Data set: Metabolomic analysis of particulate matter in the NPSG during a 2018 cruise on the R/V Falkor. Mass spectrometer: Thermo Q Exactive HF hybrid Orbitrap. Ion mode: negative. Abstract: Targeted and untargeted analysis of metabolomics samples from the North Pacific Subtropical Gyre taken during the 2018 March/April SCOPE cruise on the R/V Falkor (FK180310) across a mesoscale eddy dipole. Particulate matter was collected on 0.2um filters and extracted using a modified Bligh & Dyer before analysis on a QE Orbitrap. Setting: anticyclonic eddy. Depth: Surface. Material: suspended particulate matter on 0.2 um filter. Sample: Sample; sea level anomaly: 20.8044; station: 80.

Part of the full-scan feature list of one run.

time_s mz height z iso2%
5 83.024 2.4e7 - -
5 61.987 2.3e7 - -
5 116.927 2.0e7 - -
5 122.035 1.0e7 - -
5 145.051 9.9e6 - -
5 131.035 8.6e6 - -
5 136.051 7.8e6 - -
5 82.029 5.7e6 - -
5 157.051 5.2e6 - -
5 159.067 4.5e6 - -
5 108.019 4.0e6 - -
5 171.067 3.8e6 - -
5 137.035 3.2e6 - -
5 98.024 3.1e6 - -
5 86.024 3.0e6 - -
5 69.008 2.4e6 - -
5 96.008 2.1e6 - -
5 138.030 2.1e6 - -
5 140.046 2.0e6 - -
5 117.928 1.9e6 - -
5 214.072 1.6e6 - -
5 74.024 1.5e6 - -
5 114.019 1.3e6 - -
5 99.925 1.3e6 - -
5 75.008 1.2e6 - -
5 72.992 1.1e6 - -
5 143.035 1.1e6 - -
5 183.067 1.1e6 - -
5 96.959 1.1e6 - -
5 110.024 9.9e5 - -
5 185.083 9.8e5 - -
5 154.061 9.1e5 - -
5 126.030 8.8e5 - -
5 165.041 8.7e5 - -
5 164.082 8.1e5 - -
5 100.039 7.7e5 - -
5 100.003 7.6e5 - -
5 169.051 7.6e5 - -
5 121.027 7.2e5 - -
7 135.944 5.3e6 - -
7 85.998 3.8e6 - -
7 137.940 2.0e6 - -
8 188.939 1.5e6 - -
8 162.959 1.4e6 - -
8 228.932 1.4e6 - -
8 294.904 5.9e5 - -
9 194.905 1.8e6 - -
10 61.000 6.5e5 - -
11 61.987 2.6e6 - -
14 106.040 4.7e6 - -
16 60.983 9.2e5 - -
18 61.001 1.2e6 - -
18 60.870 5.9e5 - -
20 60.008 2.3e6 - -
25 60.983 1.1e6 - -
25 60.967 9.0e5 - -
28 61.017 6.9e5 - -
36 106.040 6.7e6 - -
36 83.024 2.2e6 - -
36 107.035 1.5e6 - -
36 109.040 1.5e6 - -
36 65.013 6.5e5 - -
37 61.987 2.2e6 - -
37 114.935 6.1e5 - -
38 60.870 6.3e5 - -
40 60.983 1.1e6 - -
41 212.075 2.3e7 1 4
41 156.012 1.8e6 - -
44 60.983 9.6e5 - -
48 60.983 1.0e6 - -
56 114.935 6.3e5 - -
57 61.001 1.1e6 - -
57 106.040 5.2e6 - -
57 132.056 9.1e5 - -
60 107.035 1.6e6 - -
68 83.024 1.7e6 - -
68 109.040 1.2e6 - -
68 91.029 8.5e5 - -
72 60.983 9.7e5 - -
78 114.935 5.9e5 - -
84 106.040 5.2e6 1 -
84 109.040 1.3e6 - -
84 107.035 1.3e6 - -
84 91.029 9.7e5 - -
84 132.056 9.1e5 - -
87 106.040 3.1e6 - -
87 60.983 1.1e6 - -
89 60.967 7.3e5 - -
89 61.017 5.9e5 - -
93 248.973 6.1e7 1 -
93 283.264 1.9e6 1 -
93 255.233 1.6e6 1 -
93 213.149 7.5e5 - -
93 333.156 5.9e5 - -
94 144.964 6.2e5 - -
100 60.983 1.2e6 - -
100 157.123 1.1e6 1 -
110 60.967 7.7e5 - -
111 60.983 1.0e6 - -
121 115.075 1.0e6 - -
